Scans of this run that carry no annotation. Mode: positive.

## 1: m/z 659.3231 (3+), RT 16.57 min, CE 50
Ion m/z | rel. int.
228.3936 | 10
228.4248 | 100
470.1252 | 5
911.4453 | 11
911.9492 | 10
1336.8195 | 6
1715.8816 | 5
1831.6447 | 6

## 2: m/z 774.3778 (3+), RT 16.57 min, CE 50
Ion m/z | rel. int.
210.6330 | 8
228.4172 | 100
313.6557 | 8
669.6495 | 8
1527.0947 | 8

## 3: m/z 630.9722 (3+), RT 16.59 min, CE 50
Ion m/z | rel. int.
166.6617 | 6
228.4177 | 100
239.3418 | 6
634.4572 | 7
651.1544 | 7

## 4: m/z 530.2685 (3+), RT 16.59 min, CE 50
Ion m/z | rel. int.
197.3615 | 16
228.4105 | 100
278.7225 | 14
420.9142 | 16
658.2175 | 16
706.6143 | 15
974.3161 | 13

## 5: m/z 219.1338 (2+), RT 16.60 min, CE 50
Ion m/z | rel. int.
56.0494 | 35
60.0445 | 78
72.0806 | 32
74.0599 | 100
75.9781 | 17
84.0811 | 31
86.0963 | 90
118.0861 | 24
132.1021 | 25
173.1264 | 21
228.4211 | 34
369.8157 | 22

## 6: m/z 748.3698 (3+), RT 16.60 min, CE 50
Ion m/z | rel. int.
168.7706 | 20
203.2626 | 20
228.4223 | 100
373.9197 | 20
399.7656 | 20
891.1249 | 23
1158.4735 | 22
1280.3236 | 21
1406.4867 | 26
2139.5417 | 21

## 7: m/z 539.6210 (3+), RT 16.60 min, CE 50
Ion m/z | rel. int.
228.3926 | 81
228.4316 | 100
228.4466 | 69
572.0089 | 41
707.5880 | 43
762.1625 | 45
1589.0912 | 49

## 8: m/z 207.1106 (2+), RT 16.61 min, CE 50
Ion m/z | rel. int.
56.0497 | 11
67.0355 | 11
84.0445 | 36
84.0808 | 35
96.2100 | 11
102.0548 | 9
110.0712 | 100
228.4174 | 70
412.3942 | 10

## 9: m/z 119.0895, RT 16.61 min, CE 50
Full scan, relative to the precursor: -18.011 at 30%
Ion m/z | rel. int.
41.3295 | 47
51.1005 | 49
72.4886 | 49
73.0840 | 100
112.0075 | 49

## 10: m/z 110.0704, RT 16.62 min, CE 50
Ion m/z | rel. int.
42.9869 | 13
68.0935 | 12
83.0601 | 67
93.0448 | 16
110.0710 | 100

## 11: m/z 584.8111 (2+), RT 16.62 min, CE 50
Ion m/z | rel. int.
173.9092 | 6
228.4083 | 100
228.4405 | 23
268.6209 | 5
286.5841 | 8
330.2797 | 6
1004.0798 | 7

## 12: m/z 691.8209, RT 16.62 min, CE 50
Ion m/z | rel. int.
84.0807 | 100
127.0861 | 64
179.7825 | 52
180.0549 | 63
211.1682 | 61
255.1404 | 63

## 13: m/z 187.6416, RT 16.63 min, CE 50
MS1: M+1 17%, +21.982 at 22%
Ion m/z | rel. int.
48.2518 | 27
50.9421 | 28
67.3796 | 24
70.0651 | 75
84.0807 | 100
110.6059 | 26

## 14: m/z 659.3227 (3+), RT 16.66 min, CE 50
Ion m/z | rel. int.
228.4252 | 100
259.7039 | 17
911.4384 | 23
911.9468 | 29
1501.5811 | 25

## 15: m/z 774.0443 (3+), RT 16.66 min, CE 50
Ion m/z | rel. int.
228.3999 | 65
228.4319 | 100
243.8704 | 22
250.3332 | 20
275.6655 | 23
328.3906 | 21
355.2760 | 19
753.0576 | 29

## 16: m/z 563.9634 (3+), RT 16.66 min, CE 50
Ion m/z | rel. int.
173.5577 | 17
228.4171 | 100
290.7498 | 20
703.3203 | 19
798.7353 | 19

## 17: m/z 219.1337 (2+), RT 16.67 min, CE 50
Ion m/z | rel. int.
56.0495 | 24
60.0444 | 78
72.0810 | 27
74.0599 | 100
86.0961 | 66
114.1552 | 15
153.2591 | 14
173.1287 | 17
228.4041 | 20
228.4300 | 37
303.7434 | 13

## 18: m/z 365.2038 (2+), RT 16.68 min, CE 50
Ion m/z | rel. int.
84.0807 | 20
108.5857 | 8
113.7505 | 9
113.8858 | 10
127.0867 | 16
129.1025 | 14
180.4758 | 8
218.6997 | 8
228.4045 | 100
228.4366 | 51
398.0267 | 10
447.2320 | 13

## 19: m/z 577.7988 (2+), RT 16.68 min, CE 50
Ion m/z | rel. int.
125.0961 | 6
218.4723 | 6
228.4172 | 100
320.5273 | 7
372.6938 | 7
889.8098 | 6

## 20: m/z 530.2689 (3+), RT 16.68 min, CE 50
Ion m/z | rel. int.
174.6214 | 39
228.4127 | 100

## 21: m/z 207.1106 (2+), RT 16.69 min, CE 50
Ion m/z | rel. int.
56.6541 | 10
63.6065 | 10
84.0445 | 68
84.0808 | 38
102.0548 | 18
110.0712 | 100
129.1024 | 11
130.0495 | 13
138.1565 | 9
211.4046 | 10
228.4057 | 40
228.4362 | 20
247.3479 | 10
325.8979 | 9

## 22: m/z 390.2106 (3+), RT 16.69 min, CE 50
Ion m/z | rel. int.
188.3591 | 25
228.4041 | 100
228.4350 | 52
231.1406 | 24
241.8734 | 27
440.5705 | 27

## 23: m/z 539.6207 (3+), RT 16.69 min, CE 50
Ion m/z | rel. int.
193.5910 | 6
228.3931 | 16
228.4252 | 100
259.7630 | 5
378.5041 | 5

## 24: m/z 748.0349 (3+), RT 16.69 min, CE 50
Ion m/z | rel. int.
180.4416 | 30
228.3752 | 31
228.3983 | 100
228.4489 | 56

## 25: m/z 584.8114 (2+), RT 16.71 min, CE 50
Ion m/z | rel. int.
155.3086 | 7
157.7076 | 7
158.2563 | 7
228.4245 | 100
256.4283 | 7
268.4677 | 7
584.8155 | 21

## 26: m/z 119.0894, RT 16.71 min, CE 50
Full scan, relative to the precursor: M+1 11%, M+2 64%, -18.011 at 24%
Ion m/z | rel. int.
56.0574 | 57
62.0820 | 45
73.0842 | 100
103.0542 | 89

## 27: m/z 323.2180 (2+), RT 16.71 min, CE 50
Ion m/z | rel. int.
73.2325 | 16
84.0806 | 100
129.1027 | 27
204.9511 | 14
228.4305 | 37

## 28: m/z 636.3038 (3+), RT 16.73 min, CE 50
Ion m/z | rel. int.
227.2702 | 28
228.4257 | 100
458.4187 | 26
528.6332 | 24
630.5773 | 28
750.7455 | 26

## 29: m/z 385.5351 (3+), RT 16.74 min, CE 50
Ion m/z | rel. int.
139.5288 | 29
228.3998 | 67
228.4297 | 100
278.4431 | 32
518.0120 | 32
966.4822 | 35

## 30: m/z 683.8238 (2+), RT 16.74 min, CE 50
Ion m/z | rel. int.
157.2871 | 19
210.0068 | 15
228.4173 | 100
469.4078 | 15
492.7645 | 14

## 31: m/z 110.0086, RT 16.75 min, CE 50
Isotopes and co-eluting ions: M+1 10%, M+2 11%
Ion m/z | rel. int.
40.9346 | 66
58.9300 | 65
70.0652 | 100
75.0808 | 60

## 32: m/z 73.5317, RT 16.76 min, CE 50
Ion m/z | rel. int.
49.3199 | 12
56.0494 | 100
56.0576 | 60
57.0335 | 52
63.1249 | 13
70.5461 | 17

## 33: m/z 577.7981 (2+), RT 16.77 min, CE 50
Ion m/z | rel. int.
127.0869 | 17
222.1584 | 11
228.4088 | 100
228.4393 | 22
467.3947 | 11
504.9599 | 11
678.9429 | 11

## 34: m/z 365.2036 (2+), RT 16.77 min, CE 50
Ion m/z | rel. int.
84.0807 | 18
89.5259 | 14
91.5753 | 13
127.0867 | 20
228.4175 | 100
444.6461 | 15
476.3782 | 13

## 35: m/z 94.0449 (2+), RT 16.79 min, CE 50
Ion m/z | rel. int.
44.1384 | 5
44.2999 | 6
50.5158 | 9
53.0187 | 7
59.5213 | 6
60.5344 | 7
62.0237 | 76
71.0290 | 100
71.5295 | 8
73.5318 | 18
82.0138 | 9
82.5371 | 24
94.0448 | 7
112.1653 | 5
163.8868 | 6
172.8054 | 5

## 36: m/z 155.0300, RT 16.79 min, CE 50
Ion m/z | rel. int.
84.0810 | 63
86.0087 | 77
86.0965 | 100
114.0040 | 47

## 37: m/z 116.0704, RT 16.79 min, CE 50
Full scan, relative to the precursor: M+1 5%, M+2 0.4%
Ion m/z | rel. int.
70.0650 | 100
116.0705 | 21

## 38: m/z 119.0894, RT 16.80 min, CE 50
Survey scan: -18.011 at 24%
Ion m/z | rel. int.
71.9603 | 29
73.0840 | 100

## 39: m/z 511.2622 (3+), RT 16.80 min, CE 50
Ion m/z | rel. int.
180.8630 | 13
228.4180 | 100
229.1375 | 14
446.7996 | 16
1094.7970 | 15

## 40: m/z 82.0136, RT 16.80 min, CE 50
Ion m/z | rel. int.
82.0652 | 100

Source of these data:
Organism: Escherichia coli
Instrument: Thermo Orbitrap Exploris 240
This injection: dose: 4x MIC; material: culture supernatant; strain: clinical isolate; time: 2 h; timepoint: 2h; treatment: 4MIC CZA - 0MIC TGC
Title: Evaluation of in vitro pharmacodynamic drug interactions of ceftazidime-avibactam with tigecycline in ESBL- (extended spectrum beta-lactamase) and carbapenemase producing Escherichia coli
